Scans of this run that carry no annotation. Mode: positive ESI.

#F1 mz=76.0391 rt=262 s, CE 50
mz:59.068 int:56
mz:59.672 int:49
mz:60.156 int:60
mz:71.256 int:46
mz:76.039 int:100

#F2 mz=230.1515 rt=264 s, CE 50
mz:70.065 int:100
mz:71.068 int:54
mz:228.402 int:2
mz:228.432 int:2

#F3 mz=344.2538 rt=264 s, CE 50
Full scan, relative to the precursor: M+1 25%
mz:105.677 int:26
mz:146.931 int:26
mz:228.422 int:100

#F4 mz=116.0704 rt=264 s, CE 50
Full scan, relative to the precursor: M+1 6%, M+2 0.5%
mz:70.065 int:100
mz:116.071 int:22

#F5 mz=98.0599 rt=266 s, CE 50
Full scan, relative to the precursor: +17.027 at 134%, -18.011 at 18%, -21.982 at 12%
mz:70.065 int:100
mz:98.060 int:23

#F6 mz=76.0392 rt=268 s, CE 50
mz:48.551 int:67
mz:69.297 int:71
mz:76.039 int:100

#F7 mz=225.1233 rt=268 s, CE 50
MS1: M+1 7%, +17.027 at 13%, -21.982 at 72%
mz:62.019 int:39
mz:70.065 int:43
mz:84.044 int:100
mz:86.096 int:87
mz:98.060 int:56
mz:111.055 int:88
mz:151.123 int:37
mz:225.127 int:54

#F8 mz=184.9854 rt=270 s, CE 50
mz:43.116 int:98
mz:51.435 int:100
mz:70.207 int:90
mz:86.096 int:98
mz:91.409 int:94
mz:91.519 int:87
mz:130.456 int:88
mz:143.311 int:84

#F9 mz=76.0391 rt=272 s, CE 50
mz:43.248 int:100
mz:44.935 int:99
mz:48.900 int:89
mz:52.035 int:94
mz:76.039 int:99

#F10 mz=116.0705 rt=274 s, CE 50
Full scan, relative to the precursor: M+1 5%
mz:70.065 int:100
mz:116.071 int:21

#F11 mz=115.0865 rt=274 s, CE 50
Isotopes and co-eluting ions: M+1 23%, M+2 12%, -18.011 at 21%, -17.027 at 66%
mz:43.633 int:4
mz:51.589 int:5
mz:70.065 int:100
mz:107.502 int:4
mz:110.501 int:4
mz:115.086 int:6

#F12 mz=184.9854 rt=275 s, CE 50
mz:69.917 int:100
mz:69.990 int:70
mz:72.850 int:69
mz:83.742 int:75
mz:132.652 int:74
mz:145.442 int:82

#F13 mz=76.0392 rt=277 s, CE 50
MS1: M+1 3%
mz:50.416 int:73
mz:71.070 int:69
mz:71.116 int:68
mz:76.039 int:100

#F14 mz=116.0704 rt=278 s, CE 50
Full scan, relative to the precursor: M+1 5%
mz:70.065 int:100
mz:116.070 int:21

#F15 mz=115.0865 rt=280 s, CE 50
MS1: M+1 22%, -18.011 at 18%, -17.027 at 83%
mz:52.085 int:4
mz:70.065 int:100
mz:85.985 int:5
mz:103.198 int:4
mz:115.087 int:10

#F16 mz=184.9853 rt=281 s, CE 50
mz:51.846 int:53
mz:52.351 int:55
mz:57.312 int:55
mz:60.531 int:56
mz:71.423 int:53
mz:74.980 int:53
mz:86.097 int:100
mz:139.230 int:48
mz:180.122 int:52

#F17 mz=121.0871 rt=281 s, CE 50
mz:48.034 int:13
mz:56.049 int:25
mz:74.079 int:51
mz:93.070 int:21
mz:94.073 int:21
mz:100.019 int:16
mz:100.914 int:13
mz:103.054 int:15
mz:104.058 int:41
mz:121.084 int:100

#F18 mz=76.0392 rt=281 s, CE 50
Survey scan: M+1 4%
mz:45.192 int:67
mz:50.707 int:73
mz:53.986 int:78
mz:58.065 int:100
mz:60.734 int:80
mz:76.039 int:99

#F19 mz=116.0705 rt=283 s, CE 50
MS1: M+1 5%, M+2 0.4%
mz:70.065 int:100
mz:116.070 int:21

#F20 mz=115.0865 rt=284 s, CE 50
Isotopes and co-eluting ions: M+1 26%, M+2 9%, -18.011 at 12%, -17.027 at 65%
mz:57.972 int:4
mz:70.065 int:100
mz:112.067 int:4
mz:115.086 int:10

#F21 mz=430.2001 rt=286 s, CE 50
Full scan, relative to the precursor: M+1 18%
mz:70.065 int:100
mz:150.987 int:18
mz:174.802 int:24
mz:187.053 int:17
mz:342.043 int:23

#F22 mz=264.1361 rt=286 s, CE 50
mz:70.065 int:100
mz:71.068 int:39

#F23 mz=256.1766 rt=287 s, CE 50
mz:72.081 int:90
mz:84.081 int:81
mz:98.060 int:57
mz:99.092 int:45
mz:106.095 int:32
mz:112.076 int:55
mz:127.087 int:51
mz:143.012 int:31
mz:197.129 int:97
mz:211.144 int:100
mz:228.172 int:43
mz:256.175 int:56

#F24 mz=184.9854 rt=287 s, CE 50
mz:70.065 int:88
mz:86.096 int:100
mz:126.090 int:77
mz:133.169 int:82
mz:164.896 int:79

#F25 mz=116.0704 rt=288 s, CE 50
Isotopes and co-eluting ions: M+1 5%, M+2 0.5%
mz:70.065 int:100
mz:116.071 int:19

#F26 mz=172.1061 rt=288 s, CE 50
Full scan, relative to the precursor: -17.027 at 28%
mz:68.829 int:10
mz:105.801 int:10
mz:109.075 int:12
mz:110.227 int:10
mz:110.257 int:11
mz:126.101 int:100
mz:144.707 int:10

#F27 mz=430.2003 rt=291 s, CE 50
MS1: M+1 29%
mz:52.049 int:21
mz:57.500 int:23
mz:58.240 int:22
mz:70.065 int:61
mz:73.619 int:24
mz:89.148 int:26
mz:228.405 int:100
mz:228.436 int:41

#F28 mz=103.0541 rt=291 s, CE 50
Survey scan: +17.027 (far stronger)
mz:77.039 int:18
mz:86.097 int:8
mz:95.049 int:12
mz:103.054 int:100

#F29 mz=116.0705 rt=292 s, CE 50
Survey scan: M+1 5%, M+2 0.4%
mz:70.065 int:100
mz:116.071 int:20

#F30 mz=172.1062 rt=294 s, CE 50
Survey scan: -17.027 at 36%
mz:46.813 int:30
mz:64.849 int:28
mz:70.699 int:29
mz:74.947 int:27
mz:86.831 int:35
mz:115.296 int:31
mz:126.101 int:100
mz:127.353 int:32
mz:151.075 int:31
mz:155.548 int:27

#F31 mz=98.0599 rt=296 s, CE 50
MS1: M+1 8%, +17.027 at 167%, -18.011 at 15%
mz:70.065 int:100
mz:98.060 int:26

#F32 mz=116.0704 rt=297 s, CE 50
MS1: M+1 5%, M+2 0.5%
mz:70.065 int:100
mz:116.071 int:22

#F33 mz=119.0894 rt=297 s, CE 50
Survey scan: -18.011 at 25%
mz:50.441 int:66
mz:59.257 int:51
mz:73.084 int:70
mz:103.054 int:100
mz:119.089 int:64

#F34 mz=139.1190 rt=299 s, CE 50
mz:42.113 int:60
mz:69.417 int:56
mz:69.581 int:67
mz:70.065 int:71
mz:83.153 int:67
mz:92.110 int:100
mz:100.435 int:60
mz:113.404 int:59
mz:115.592 int:57
mz:121.274 int:61

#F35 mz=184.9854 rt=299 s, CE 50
mz:49.695 int:78
mz:61.559 int:83
mz:69.649 int:80
mz:69.725 int:100
mz:71.148 int:93
mz:116.108 int:84

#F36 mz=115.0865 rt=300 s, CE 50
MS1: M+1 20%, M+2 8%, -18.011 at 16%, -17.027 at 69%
mz:41.610 int:4
mz:45.599 int:3
mz:60.045 int:3
mz:62.335 int:3
mz:70.065 int:100
mz:115.087 int:9

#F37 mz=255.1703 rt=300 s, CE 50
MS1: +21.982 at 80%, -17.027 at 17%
mz:70.065 int:100
mz:86.097 int:69
mz:197.129 int:84
mz:217.983 int:60
mz:224.853 int:56

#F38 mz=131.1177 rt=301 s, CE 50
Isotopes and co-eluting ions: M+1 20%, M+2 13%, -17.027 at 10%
mz:41.039 int:8
mz:43.054 int:7
mz:44.050 int:10
mz:46.029 int:17
mz:57.034 int:8
mz:58.029 int:18
mz:69.070 int:40
mz:72.081 int:7
mz:85.048 int:9
mz:85.084 int:10
mz:86.096 int:100
mz:103.054 int:9
mz:114.092 int:24
mz:131.119 int:16

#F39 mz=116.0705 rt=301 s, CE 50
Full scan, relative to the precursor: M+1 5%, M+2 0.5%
mz:70.065 int:100
mz:116.071 int:20

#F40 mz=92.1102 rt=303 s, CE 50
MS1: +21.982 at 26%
mz:41.928 int:36
mz:46.064 int:72
mz:47.053 int:100
mz:52.018 int:45

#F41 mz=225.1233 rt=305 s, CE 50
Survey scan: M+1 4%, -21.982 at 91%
mz:84.044 int:100
mz:86.060 int:41
mz:86.096 int:88
mz:225.125 int:83

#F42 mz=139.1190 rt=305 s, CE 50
mz:51.927 int:45
mz:70.065 int:50
mz:92.111 int:100

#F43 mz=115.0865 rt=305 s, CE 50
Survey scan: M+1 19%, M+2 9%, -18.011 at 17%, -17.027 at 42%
mz:44.659 int:4
mz:46.840 int:4
mz:54.662 int:5
mz:70.065 int:100
mz:83.427 int:5
mz:102.430 int:4
mz:115.087 int:12

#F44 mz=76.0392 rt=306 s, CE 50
mz:40.609 int:85
mz:41.526 int:87
mz:43.639 int:83
mz:53.762 int:100
mz:55.744 int:95
mz:59.068 int:99
mz:64.143 int:93
mz:67.713 int:98

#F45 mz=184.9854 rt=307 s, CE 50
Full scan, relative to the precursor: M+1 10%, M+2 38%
mz:59.460 int:100
mz:150.772 int:100

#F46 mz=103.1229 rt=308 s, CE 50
mz:41.959 int:95
mz:48.611 int:100
mz:50.334 int:92
mz:75.073 int:99
mz:77.536 int:87

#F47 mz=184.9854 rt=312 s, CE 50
mz:61.327 int:94
mz:84.731 int:96
mz:174.909 int:100

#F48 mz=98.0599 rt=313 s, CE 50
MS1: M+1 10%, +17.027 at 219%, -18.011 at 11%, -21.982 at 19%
mz:70.065 int:100
mz:98.060 int:58

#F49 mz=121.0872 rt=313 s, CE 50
mz:43.992 int:17
mz:74.079 int:47
mz:91.054 int:14
mz:104.058 int:70
mz:108.857 int:15
mz:121.084 int:100

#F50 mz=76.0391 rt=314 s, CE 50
mz:59.068 int:85
mz:74.498 int:68
mz:76.040 int:100

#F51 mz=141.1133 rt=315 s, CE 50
mz:58.578 int:52
mz:63.466 int:44
mz:72.081 int:100

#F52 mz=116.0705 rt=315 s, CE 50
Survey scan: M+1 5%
mz:70.065 int:100
mz:116.071 int:22

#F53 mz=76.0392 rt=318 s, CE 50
mz:44.913 int:63
mz:76.039 int:100

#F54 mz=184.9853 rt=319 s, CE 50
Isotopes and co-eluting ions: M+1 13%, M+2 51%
mz:55.380 int:86
mz:74.771 int:89
mz:86.096 int:92
mz:94.705 int:86
mz:98.583 int:85
mz:100.039 int:100

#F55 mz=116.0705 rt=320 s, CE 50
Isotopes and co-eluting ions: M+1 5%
mz:70.065 int:100
mz:116.071 int:21

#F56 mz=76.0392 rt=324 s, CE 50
mz:40.661 int:100
mz:47.429 int:98
mz:49.646 int:85
mz:58.732 int:93

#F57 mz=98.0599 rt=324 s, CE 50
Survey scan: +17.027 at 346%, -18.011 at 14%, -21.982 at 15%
mz:70.065 int:100
mz:98.060 int:48

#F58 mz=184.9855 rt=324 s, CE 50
mz:64.981 int:73
mz:65.001 int:69
mz:72.081 int:100
mz:86.097 int:89
mz:182.081 int:63

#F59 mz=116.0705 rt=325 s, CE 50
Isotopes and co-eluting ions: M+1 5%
mz:70.065 int:100
mz:116.070 int:22

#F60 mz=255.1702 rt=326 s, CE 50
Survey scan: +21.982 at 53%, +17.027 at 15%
mz:63.060 int:42
mz:86.096 int:100
mz:119.068 int:49
mz:137.142 int:44
mz:168.091 int:47

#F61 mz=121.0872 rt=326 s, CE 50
mz:74.079 int:45
mz:91.054 int:18
mz:103.054 int:28
mz:104.058 int:59
mz:121.084 int:100

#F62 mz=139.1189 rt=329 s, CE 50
mz:45.846 int:25
mz:47.212 int:30
mz:56.463 int:24
mz:60.520 int:29
mz:80.978 int:30
mz:90.315 int:25
mz:92.111 int:100
mz:132.612 int:27
mz:139.122 int:37

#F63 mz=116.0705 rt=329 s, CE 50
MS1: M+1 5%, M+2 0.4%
mz:70.065 int:100
mz:116.071 int:21

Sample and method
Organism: Escherichia coli
Instrument: Thermo Orbitrap Exploris 240
Sample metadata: dose: 4x MIC; time: 4 h; material: culture supernatant; strain: clinical isolate
Title: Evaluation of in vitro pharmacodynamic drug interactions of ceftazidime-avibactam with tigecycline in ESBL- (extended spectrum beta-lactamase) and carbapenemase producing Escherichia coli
